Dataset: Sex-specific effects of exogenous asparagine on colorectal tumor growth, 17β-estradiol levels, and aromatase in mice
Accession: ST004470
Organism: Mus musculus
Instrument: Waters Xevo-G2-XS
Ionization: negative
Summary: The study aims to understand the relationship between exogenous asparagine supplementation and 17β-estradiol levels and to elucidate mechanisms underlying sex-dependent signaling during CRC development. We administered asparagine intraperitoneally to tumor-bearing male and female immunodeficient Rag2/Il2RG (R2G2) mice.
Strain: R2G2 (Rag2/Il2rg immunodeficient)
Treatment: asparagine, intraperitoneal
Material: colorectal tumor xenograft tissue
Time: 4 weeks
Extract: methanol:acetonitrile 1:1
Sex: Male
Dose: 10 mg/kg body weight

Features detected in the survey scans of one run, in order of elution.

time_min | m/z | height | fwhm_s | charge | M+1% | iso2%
0.80 | 583.467 | 2.7e3 | 5 | 1 | 43 | -
0.80 | 371.220 | 2.6e3 | 5 | 1 | 28 | -
0.80 | 674.484 | 1.6e3 | 2 | - | - | -
0.80 | 364.209 | 1.0e3 | 4 | - | - | -
0.80 | 431.277 | 9.9e2 | 5 | - | - | -
0.80 | 340.208 | 9.3e2 | 5 | - | - | -
0.80 | 433.288 | 9.2e2 | 4 | - | - | -
0.81 | 347.219 | 5.3e3 | 6 | 1 | 27 | -
0.81 | 363.249 | 2.9e3 | 6 | - | - | -
0.81 | 607.468 | 1.5e3 | 4 | 1 | 44 | -
0.81 | 605.452 | 1.4e3 | 5 | 1 | 50 | -
0.81 | 830.596 | 1.0e3 | 2 | - | - | -
0.81 | 367.357 | 9.3e2 | 16 | - | - | -
0.81 | 381.228 | 8.8e2 | 13 | - | - | -
0.81 | 699.494 | 4.6e3 | 19 | - | - | -
0.81 | 323.219 | 4.1e3 | 7 | 1 | 21 | -
0.81 | 242.102 | 1.1e3 | 6 | - | - | -
0.82 | 315.251 | 2.3e3 | 7 | - | - | -
0.82 | 537.500 | 1.2e3 | 4 | - | - | -
0.82 | 531.437 | 1.1e3 | 5 | - | - | -
0.82 | 213.186 | 1.1e3 | 3 | - | - | -
0.82 | 204.032 | 1.0e3 | 19 | - | - | -
0.82 | 225.183 | 9.0e3 | 6 | - | - | -
0.82 | 172.956 | 2.7e3 | 9 | - | - | -
0.82 | 860.589 | 9.9e2 | 7 | - | - | -
0.82 | 213.182 | 9.6e2 | 4 | - | - | -
0.82 | 560.468 | 9.1e2 | 5 | - | - | -
0.83 | 158.059 | 6.7e3 | 48 | - | - | -
0.83 | 241.214 | 3.9e3 | 2 | - | - | -
0.83 | 867.511 | 3.0e3 | 7 | - | - | -
0.83 | 361.235 | 2.9e3 | 5 | - | - | -
0.83 | 351.218 | 2.5e3 | 8 | - | - | -
0.83 | 826.675 | 1.6e3 | 9 | 1 | 62 | -
0.83 | 824.656 | 1.5e3 | 3 | 1 | 66 | -
0.83 | 555.437 | 1.3e3 | 5 | - | - | -
0.83 | 144.044 | 2.8e3 | 75 | - | - | -
0.83 | 353.197 | 1.9e3 | 3 | - | - | -
0.83 | 119.015 | 1.8e3 | 13 | - | - | -
0.83 | 533.455 | 1.2e3 | 6 | - | - | -
0.83 | 780.521 | 1.0e3 | 2 | 1 | 52 | -
0.83 | 862.602 | 9.6e2 | 4 | - | - | -
0.83 | 367.353 | 9.0e2 | 6 | - | - | -
0.84 | 371.216 | 2.0e3 | 3 | - | - | -
0.84 | 212.224 | 1.9e3 | 6 | - | - | -
0.84 | 708.642 | 1.2e3 | 3 | - | - | -
0.84 | 596.523 | 1.2e3 | 19 | - | - | -
0.84 | 892.645 | 1.0e3 | 10 | - | - | -
0.84 | 233.151 | 2.0e3 | 2 | - | - | -
0.84 | 708.649 | 1.2e3 | 4 | - | - | -
0.84 | 846.537 | 1.2e3 | 6 | - | - | -
0.84 | 229.037 | 1.2e3 | 2 | - | - | -
0.85 | 582.507 | 2.4e3 | 28 | - | - | -
0.85 | 694.629 | 2.3e3 | 5 | - | - | -
0.85 | 233.154 | 1.9e3 | 2 | - | - | -
0.85 | 696.649 | 1.3e3 | 6 | - | - | -
0.85 | 345.169 | 1.3e3 | 4 | - | - | -
0.85 | 675.497 | 1.2e3 | 6 | - | - | -
0.85 | 870.665 | 1.2e3 | 3 | 1 | 70 | -
0.85 | 315.136 | 9.1e2 | 5 | - | - | -
0.86 | 198.157 | 1.2e3 | 6 | - | - | -
0.86 | 345.164 | 1.1e3 | 5 | - | - | -
0.86 | 284.264 | 5.4e3 | 5 | - | - | -
0.86 | 257.235 | 3.1e3 | 3 | - | - | -
0.86 | 205.157 | 2.0e3 | 17 | - | - | -
0.86 | 868.518 | 1.5e3 | 9 | - | - | -
0.86 | 780.532 | 1.2e3 | 2 | - | - | -
0.86 | 196.991 | 1.0e3 | 5 | - | - | -
0.86 | 815.484 | 1.0e3 | 10 | - | - | -
0.86 | 501.393 | 9.5e2 | 7 | - | - | -
0.87 | 239.161 | 1.6e3 | 3 | - | - | -
0.87 | 273.131 | 1.2e3 | 7 | - | - | -
0.87 | 786.503 | 1.2e3 | 41 | - | - | -
0.87 | 847.543 | 1.1e3 | 10 | - | - | -
0.87 | 825.559 | 9.4e2 | 4 | - | - | -
0.87 | 798.643 | 9.4e2 | 9 | 1 | 65 | -
0.88 | 220.026 | 2.2e3 | 20 | - | - | -
0.88 | 169.121 | 1.8e3 | 7 | - | - | -
0.88 | 777.505 | 1.6e3 | 4 | - | - | -
0.88 | 824.550 | 1.3e3 | 6 | 1 | 73 | -
0.88 | 270.215 | 1.3e3 | 2 | - | - | -
0.88 | 708.647 | 1.3e3 | 9 | - | - | -
0.88 | 706.632 | 1.0e3 | 13 | - | - | -
0.88 | 270.044 | 9.6e2 | 3 | - | - | -
0.88 | 233.154 | 1.6e3 | 8 | - | - | -
0.88 | 193.158 | 1.3e3 | 15 | - | - | -
0.88 | 121.970 | 1.3e3 | 32 | - | - | -
0.88 | 788.518 | 9.7e2 | 29 | 1 | 79 | -
0.88 | 599.490 | 9.2e2 | 5 | - | - | -
0.89 | 249.149 | 3.2e3 | 9 | - | - | -
0.89 | 694.633 | 2.4e3 | 25 | 1 | 48 | -
0.89 | 692.616 | 1.9e3 | 26 | 1 | 53 | -
0.89 | 243.043 | 1.3e3 | 5 | - | - | -
0.89 | 717.475 | 1.1e3 | 2 | - | - | -
0.89 | 243.193 | 2.4e3 | 2 | - | - | -
0.89 | 229.142 | 1.2e3 | 4 | - | - | -
0.89 | 248.080 | 1.1e3 | 4 | - | - | -
0.90 | 776.500 | 3.8e3 | 4 | 1 | 48 | -
0.90 | 800.548 | 1.7e3 | 13 | - | - | -
0.90 | 767.483 | 1.6e3 | 14 | - | - | -
0.90 | 696.643 | 1.3e3 | 1 | - | - | -
